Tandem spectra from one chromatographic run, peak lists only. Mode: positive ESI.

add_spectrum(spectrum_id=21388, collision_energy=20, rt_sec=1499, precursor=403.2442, mz=[46.066, 160.005, 373.740, 388.277, 403.245], int=[43, 30, 7, 8, 100])

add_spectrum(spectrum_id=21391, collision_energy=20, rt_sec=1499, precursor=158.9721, mz=[41.520, 55.934, 56.943, 92.400, 111.635, 127.524, 148.446], int=[8, 100, 83, 8, 8, 8, 8])

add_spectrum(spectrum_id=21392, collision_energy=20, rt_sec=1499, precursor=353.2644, mz=[43.054, 44.013, 197.931, 207.047, 247.842, 295.907], int=[77, 100, 11, 46, 11, 56])

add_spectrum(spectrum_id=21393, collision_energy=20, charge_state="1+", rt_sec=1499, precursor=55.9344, mz=[55.934], int=[100])

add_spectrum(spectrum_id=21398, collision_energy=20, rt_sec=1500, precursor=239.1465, mz=[41.044, 44.969, 45.034, 84.976, 118.943, 118.951, 122.123, 142.942, 146.971, 179.972, 212.952], int=[10, 16, 100, 4, 11, 15, 2, 8, 8, 8, 7])

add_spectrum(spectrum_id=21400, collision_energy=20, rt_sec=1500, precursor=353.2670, mz=[91.090, 104.885, 112.930, 117.925, 121.064, 142.859, 185.006, 247.252, 259.935, 273.846], int=[16, 16, 73, 16, 100, 77, 70, 100, 21, 64])

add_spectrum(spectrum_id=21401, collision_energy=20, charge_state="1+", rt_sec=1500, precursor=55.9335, mz=[55.935, 55.956], int=[80, 100])

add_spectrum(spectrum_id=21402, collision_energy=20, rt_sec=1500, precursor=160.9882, mz=[46.665, 62.569, 97.350, 118.058], int=[100, 100, 100, 100])

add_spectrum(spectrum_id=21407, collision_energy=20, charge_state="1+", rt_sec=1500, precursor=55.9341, mz=[51.412, 55.934], int=[9, 100])

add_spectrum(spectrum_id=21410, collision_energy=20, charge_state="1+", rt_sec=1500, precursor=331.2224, mz=[55.933, 151.922, 152.910, 165.901, 178.921, 186.935, 193.121, 215.209, 217.003, 226.875, 285.091, 291.842, 313.269, 331.223], int=[18, 57, 81, 46, 90, 67, 39, 13, 97, 57, 49, 13, 43, 100])

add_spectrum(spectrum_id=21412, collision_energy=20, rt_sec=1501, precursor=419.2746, mz=[122.902, 339.965, 360.872, 419.276], int=[14, 48, 51, 100])

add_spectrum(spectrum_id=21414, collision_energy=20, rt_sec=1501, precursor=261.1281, mz=[44.020, 55.934, 130.978, 141.958, 173.131, 181.856, 234.105, 243.134, 244.911, 261.124], int=[58, 48, 71, 66, 69, 12, 52, 59, 64, 100])

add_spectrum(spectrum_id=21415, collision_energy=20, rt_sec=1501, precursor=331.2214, mz=[43.559, 57.070, 67.054, 69.069, 91.956, 104.563, 133.904, 186.933, 190.945, 190.997, 194.940, 206.933, 273.031, 331.219], int=[13, 67, 65, 87, 13, 13, 49, 22, 51, 61, 61, 54, 38, 100])

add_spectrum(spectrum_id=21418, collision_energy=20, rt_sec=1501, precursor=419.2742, mz=[199.949, 217.794, 237.268, 255.306, 316.172, 419.272], int=[12, 12, 12, 12, 38, 100])

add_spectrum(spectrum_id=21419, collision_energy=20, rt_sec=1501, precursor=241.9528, mz=[40.988, 60.863, 72.654, 166.639, 195.096], int=[100, 17, 17, 17, 65])

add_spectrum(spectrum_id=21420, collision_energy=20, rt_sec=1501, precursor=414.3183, mz=[41.040, 61.040, 77.890, 87.094, 136.051, 198.951, 247.202, 307.024, 353.845, 367.338, 378.226, 381.706, 384.685, 406.325], int=[100, 57, 13, 13, 84, 40, 53, 37, 53, 57, 13, 13, 13, 13])

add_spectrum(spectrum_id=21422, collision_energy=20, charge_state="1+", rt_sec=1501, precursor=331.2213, mz=[57.076, 113.977, 132.902, 142.932, 151.922, 160.911, 166.984, 168.925, 178.936, 221.884, 225.957, 260.965, 313.277, 331.221], int=[62, 54, 62, 61, 86, 47, 46, 51, 34, 36, 35, 100, 40, 58])

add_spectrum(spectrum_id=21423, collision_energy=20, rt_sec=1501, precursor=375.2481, mz=[71.084, 129.116, 154.075, 248.892, 353.689, 375.249], int=[23, 6, 6, 28, 6, 100])

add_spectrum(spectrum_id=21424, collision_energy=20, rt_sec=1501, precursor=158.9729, mz=[41.354, 56.942], int=[12, 100])

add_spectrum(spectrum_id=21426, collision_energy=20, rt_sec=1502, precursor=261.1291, mz=[43.017, 56.941, 160.970, 172.016, 182.016, 196.788, 197.989, 234.909, 261.128], int=[100, 33, 62, 97, 43, 15, 15, 15, 97])

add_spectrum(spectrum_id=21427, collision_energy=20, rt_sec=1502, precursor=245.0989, mz=[43.053, 57.069, 59.147, 60.480, 80.624, 120.268, 162.897, 184.946, 226.250, 245.098], int=[49, 100, 7, 7, 7, 7, 23, 40, 32, 32])

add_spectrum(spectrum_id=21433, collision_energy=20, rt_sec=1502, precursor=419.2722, mz=[139.905, 199.229, 269.860, 419.275], int=[10, 10, 18, 100])

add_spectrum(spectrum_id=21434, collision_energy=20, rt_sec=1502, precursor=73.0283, mz=[56.367], int=[100])

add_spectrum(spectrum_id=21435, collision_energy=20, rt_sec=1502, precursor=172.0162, mz=[61.491, 114.940, 116.844, 135.834], int=[100, 100, 100, 100])

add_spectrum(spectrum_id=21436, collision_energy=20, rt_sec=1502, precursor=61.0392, mz=[52.581], int=[100])

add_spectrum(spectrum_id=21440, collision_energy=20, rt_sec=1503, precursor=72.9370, mz=[47.452, 55.936, 72.937], int=[20, 82, 100])

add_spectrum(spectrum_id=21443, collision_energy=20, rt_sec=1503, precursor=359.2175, mz=[43.902, 101.903, 223.900, 225.875, 253.934, 281.914, 359.216], int=[15, 15, 15, 31, 74, 100, 56])

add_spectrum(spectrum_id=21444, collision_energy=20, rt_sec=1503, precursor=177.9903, mz=[56.606, 56.966, 71.193, 130.999, 146.248], int=[18, 100, 22, 92, 18])

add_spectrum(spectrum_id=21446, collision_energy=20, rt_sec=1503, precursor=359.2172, mz=[55.935, 97.101, 232.022, 359.217], int=[64, 62, 64, 100])

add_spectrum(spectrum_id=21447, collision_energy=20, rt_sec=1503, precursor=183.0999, mz=[45.033, 53.939, 96.371, 109.204, 134.938], int=[75, 100, 19, 19, 19])

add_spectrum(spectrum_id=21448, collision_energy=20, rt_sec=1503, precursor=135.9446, mz=[60.950, 107.951], int=[20, 100])

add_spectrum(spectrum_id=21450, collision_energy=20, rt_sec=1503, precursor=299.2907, mz=[43.053, 55.017, 57.069, 103.077, 134.898, 160.909, 163.980, 178.010, 188.943, 191.245, 239.180], int=[69, 71, 93, 100, 41, 44, 52, 12, 58, 12, 53])

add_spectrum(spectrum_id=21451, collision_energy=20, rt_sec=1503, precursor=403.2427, mz=[45.812, 48.128, 101.484, 172.160, 403.245], int=[41, 41, 41, 41, 100])

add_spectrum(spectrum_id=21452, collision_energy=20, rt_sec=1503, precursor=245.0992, mz=[43.054, 100.956, 148.973, 172.966, 205.990], int=[100, 12, 39, 13, 12])

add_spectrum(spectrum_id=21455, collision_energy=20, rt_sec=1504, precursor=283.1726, mz=[41.037, 45.033, 51.081, 55.054, 57.070, 80.291, 80.745, 90.979, 92.418, 102.949, 112.075, 119.939, 153.014, 154.881], int=[83, 59, 13, 100, 59, 13, 13, 41, 13, 31, 51, 92, 96, 56])

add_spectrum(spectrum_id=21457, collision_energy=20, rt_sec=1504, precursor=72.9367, mz=[55.934], int=[100])

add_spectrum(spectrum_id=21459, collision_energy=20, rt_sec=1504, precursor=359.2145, mz=[174.007, 189.025, 281.221, 284.963], int=[14, 100, 14, 14])

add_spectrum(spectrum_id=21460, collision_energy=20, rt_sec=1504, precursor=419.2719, mz=[97.857, 149.023, 238.777, 275.996, 337.052, 343.940, 359.211, 371.949, 419.277], int=[13, 38, 13, 13, 13, 71, 67, 55, 100])

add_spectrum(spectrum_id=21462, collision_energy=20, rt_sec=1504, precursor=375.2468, mz=[131.917, 216.928, 236.074, 375.248], int=[6, 6, 6, 100])

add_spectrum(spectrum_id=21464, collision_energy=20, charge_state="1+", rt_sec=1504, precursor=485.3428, mz=[45.034, 89.057, 133.085, 134.880, 137.050, 177.111, 248.045, 253.144, 311.833, 366.264, 389.866, 407.877, 485.341], int=[100, 65, 66, 12, 12, 54, 26, 61, 39, 41, 50, 38, 54])

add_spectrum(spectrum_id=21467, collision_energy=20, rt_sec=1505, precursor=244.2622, mz=[43.053, 59.604, 72.938, 80.851, 132.588, 171.682, 199.593], int=[98, 21, 100, 21, 21, 21, 21])

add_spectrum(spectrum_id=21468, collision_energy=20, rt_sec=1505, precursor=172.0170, mz=[41.453, 56.941, 94.724, 115.680], int=[26, 100, 26, 26])

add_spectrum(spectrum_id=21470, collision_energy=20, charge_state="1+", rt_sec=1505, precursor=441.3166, mz=[41.039, 45.034, 57.070, 121.063, 157.910, 177.110, 209.116, 292.739, 315.175, 343.104, 381.006, 419.947], int=[82, 91, 100, 62, 60, 66, 28, 32, 47, 13, 44, 13])

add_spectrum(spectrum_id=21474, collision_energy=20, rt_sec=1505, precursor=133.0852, mz=[60.791, 84.485], int=[100, 100])

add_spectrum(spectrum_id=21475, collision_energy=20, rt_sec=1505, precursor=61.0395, mz=[41.332], int=[100])

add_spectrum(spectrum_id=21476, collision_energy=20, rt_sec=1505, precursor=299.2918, mz=[40.963, 45.035, 73.030, 106.921, 116.931, 134.089, 165.922, 177.989, 228.922, 257.248, 299.296], int=[28, 100, 65, 88, 66, 38, 31, 69, 65, 37, 55])

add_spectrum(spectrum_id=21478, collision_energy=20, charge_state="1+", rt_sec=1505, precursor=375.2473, mz=[61.039, 260.195, 356.342, 375.249], int=[17, 7, 4, 100])

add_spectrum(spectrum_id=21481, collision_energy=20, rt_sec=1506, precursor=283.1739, mz=[41.039, 45.033, 46.038, 46.815, 53.488, 73.029, 89.057, 163.018, 176.940, 197.030, 246.955, 257.057], int=[55, 100, 32, 6, 6, 47, 40, 28, 27, 29, 25, 6])

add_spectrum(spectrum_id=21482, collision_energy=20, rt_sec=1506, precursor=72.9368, mz=[55.937, 55.976], int=[100, 30])

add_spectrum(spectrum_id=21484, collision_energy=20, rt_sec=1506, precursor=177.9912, mz=[43.017, 56.966, 144.957, 170.053], int=[94, 100, 83, 17])

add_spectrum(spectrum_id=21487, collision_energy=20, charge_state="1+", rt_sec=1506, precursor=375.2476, mz=[127.018, 143.049, 250.223, 261.727, 284.041, 329.797, 375.244], int=[51, 69, 12, 12, 29, 12, 100])

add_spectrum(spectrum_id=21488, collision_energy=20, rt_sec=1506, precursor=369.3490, mz=[45.033, 57.072, 61.041, 95.109, 149.132, 180.983, 229.942], int=[90, 98, 81, 100, 93, 71, 67])

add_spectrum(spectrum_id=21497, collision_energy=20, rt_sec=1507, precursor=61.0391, mz=[52.265], int=[100])

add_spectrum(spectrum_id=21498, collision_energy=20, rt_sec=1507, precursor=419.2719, mz=[82.435, 180.992, 222.317, 290.420, 331.575, 384.956, 419.273], int=[10, 10, 10, 10, 10, 10, 100])

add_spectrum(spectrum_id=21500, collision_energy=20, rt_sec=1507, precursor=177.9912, mz=[72.081, 79.078, 132.105], int=[100, 27, 15])

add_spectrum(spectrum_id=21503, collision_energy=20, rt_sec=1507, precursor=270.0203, mz=[55.934, 88.909, 107.926, 132.903, 133.006, 176.119, 209.060, 223.940, 254.247], int=[54, 73, 25, 37, 92, 17, 75, 100, 94])

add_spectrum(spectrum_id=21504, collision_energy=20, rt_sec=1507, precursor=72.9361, mz=[55.933], int=[100])

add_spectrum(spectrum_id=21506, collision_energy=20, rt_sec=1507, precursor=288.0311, mz=[73.937, 145.028, 194.933, 262.995], int=[98, 98, 67, 100])

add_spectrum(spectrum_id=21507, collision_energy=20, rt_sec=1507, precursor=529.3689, mz=[45.034, 216.068, 221.141, 282.929, 290.889, 498.528], int=[44, 26, 25, 55, 100, 10])

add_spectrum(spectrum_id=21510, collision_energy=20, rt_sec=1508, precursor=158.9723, mz=[55.936, 56.941, 59.049, 70.958, 92.099], int=[30, 100, 38, 26, 7])

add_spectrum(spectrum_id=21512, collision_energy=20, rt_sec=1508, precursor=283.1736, mz=[43.054, 45.033, 46.029, 49.941, 55.054, 58.646, 81.071, 83.049, 157.673, 242.098, 242.377, 244.159, 265.253], int=[37, 100, 18, 5, 26, 5, 26, 18, 5, 17, 11, 5, 24])

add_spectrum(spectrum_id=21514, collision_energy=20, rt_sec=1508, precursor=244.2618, mz=[45.034, 71.084, 72.090, 130.962, 152.907, 181.055, 203.913], int=[85, 71, 100, 45, 40, 16, 84])

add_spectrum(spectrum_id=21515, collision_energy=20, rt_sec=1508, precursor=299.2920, mz=[42.989, 45.033, 59.053, 120.952, 223.987, 232.106, 240.182], int=[66, 75, 100, 72, 14, 14, 77])

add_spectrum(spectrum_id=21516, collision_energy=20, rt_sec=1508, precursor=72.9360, mz=[55.934], int=[100])

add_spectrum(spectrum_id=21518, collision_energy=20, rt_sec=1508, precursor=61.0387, mz=[43.984, 43.997], int=[100, 75])

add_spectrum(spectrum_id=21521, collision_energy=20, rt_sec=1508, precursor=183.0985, mz=[167.903], int=[100])

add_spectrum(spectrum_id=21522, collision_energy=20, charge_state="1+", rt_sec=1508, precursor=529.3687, mz=[43.017, 45.034, 132.986, 139.074, 175.094, 210.016, 279.828, 315.177, 326.790, 359.199, 403.227, 474.434], int=[100, 39, 41, 58, 23, 9, 32, 57, 9, 37, 40, 9])

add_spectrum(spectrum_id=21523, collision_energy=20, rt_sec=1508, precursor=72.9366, mz=[55.934], int=[100])

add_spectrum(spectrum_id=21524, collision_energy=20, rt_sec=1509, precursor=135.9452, mz=[81.379], int=[100])

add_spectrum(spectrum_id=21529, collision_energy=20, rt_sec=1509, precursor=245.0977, mz=[65.038, 113.767, 114.254, 117.933], int=[100, 19, 19, 75])

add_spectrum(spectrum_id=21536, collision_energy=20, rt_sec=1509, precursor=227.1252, mz=[53.039, 57.071, 84.336, 165.942, 202.325], int=[100, 49, 10, 10, 10])

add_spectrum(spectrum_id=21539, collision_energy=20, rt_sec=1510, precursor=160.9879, mz=[42.567, 59.048, 91.772], int=[20, 100, 20])

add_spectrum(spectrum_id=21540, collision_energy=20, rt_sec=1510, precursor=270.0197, mz=[45.031, 45.970, 57.070, 62.999, 131.000, 140.924, 150.932, 182.208, 204.940, 254.245], int=[100, 38, 73, 17, 69, 63, 85, 17, 62, 54])

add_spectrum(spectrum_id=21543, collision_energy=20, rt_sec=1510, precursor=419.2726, mz=[111.906, 174.995, 267.868, 301.004, 328.955, 359.210, 419.276], int=[45, 20, 8, 21, 36, 42, 100])

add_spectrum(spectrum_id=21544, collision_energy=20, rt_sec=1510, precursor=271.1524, mz=[41.039, 55.053, 55.936, 118.086, 138.963, 150.937], int=[98, 100, 47, 40, 60, 58])

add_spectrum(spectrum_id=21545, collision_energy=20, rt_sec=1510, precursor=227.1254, mz=[45.033, 65.036, 112.100, 191.823], int=[100, 32, 10, 10])

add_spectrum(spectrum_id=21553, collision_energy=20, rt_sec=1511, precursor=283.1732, mz=[45.034, 55.054, 56.525, 67.052, 69.070, 69.086, 97.754, 115.045, 115.981, 163.147, 235.799, 273.599], int=[100, 69, 7, 42, 34, 38, 7, 7, 7, 25, 7, 7])

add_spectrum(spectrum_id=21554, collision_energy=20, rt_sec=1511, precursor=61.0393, mz=[40.237], int=[100])

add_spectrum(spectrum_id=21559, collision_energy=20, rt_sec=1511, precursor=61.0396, mz=[59.031], int=[100])

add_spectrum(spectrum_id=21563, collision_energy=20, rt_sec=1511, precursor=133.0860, mz=[53.038, 59.928, 71.151, 129.842], int=[61, 100, 16, 18])

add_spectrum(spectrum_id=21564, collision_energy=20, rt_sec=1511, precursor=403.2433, mz=[61.040, 175.871, 182.082, 244.292, 252.981, 271.031, 310.283, 403.246], int=[67, 16, 16, 16, 71, 72, 16, 100])

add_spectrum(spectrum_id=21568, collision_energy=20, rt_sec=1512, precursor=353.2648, mz=[44.013, 45.032, 58.065, 232.906, 292.974, 353.264], int=[44, 100, 43, 41, 25, 47])

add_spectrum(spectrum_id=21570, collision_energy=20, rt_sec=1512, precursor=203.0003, mz=[40.971, 70.956, 100.966, 113.811], int=[69, 100, 51, 18])

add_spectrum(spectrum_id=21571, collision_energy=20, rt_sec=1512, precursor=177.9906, mz=[61.688, 91.715, 118.431, 169.001], int=[100, 100, 100, 100])

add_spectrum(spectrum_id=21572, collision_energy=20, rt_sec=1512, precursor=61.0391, mz=[43.983], int=[100])

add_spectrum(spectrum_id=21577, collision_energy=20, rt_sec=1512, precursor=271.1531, mz=[91.053, 132.901, 139.836, 149.937, 160.911, 191.952], int=[74, 100, 16, 86, 48, 16])

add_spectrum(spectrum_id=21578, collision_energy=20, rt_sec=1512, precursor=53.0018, mz=[42.668], int=[100])

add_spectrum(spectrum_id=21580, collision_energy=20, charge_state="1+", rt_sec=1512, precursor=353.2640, mz=[45.035, 56.965, 71.085, 103.052, 137.065, 208.002, 210.880, 291.214, 312.121], int=[100, 56, 20, 34, 62, 13, 38, 13, 13])

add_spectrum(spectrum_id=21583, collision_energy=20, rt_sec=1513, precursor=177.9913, mz=[56.943, 56.964, 72.400, 120.134], int=[90, 100, 31, 31])

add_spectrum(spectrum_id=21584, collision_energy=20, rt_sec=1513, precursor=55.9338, mz=[42.209, 55.934], int=[9, 100])

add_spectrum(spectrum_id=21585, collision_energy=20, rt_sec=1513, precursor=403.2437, mz=[43.018, 131.009, 269.946, 324.866, 403.244], int=[43, 9, 33, 30, 100])

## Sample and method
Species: Homo sapiens
Instrument: Bruker TIMS tof MS
Extract: FASP residue (concentrate)
Material: urine
Sample: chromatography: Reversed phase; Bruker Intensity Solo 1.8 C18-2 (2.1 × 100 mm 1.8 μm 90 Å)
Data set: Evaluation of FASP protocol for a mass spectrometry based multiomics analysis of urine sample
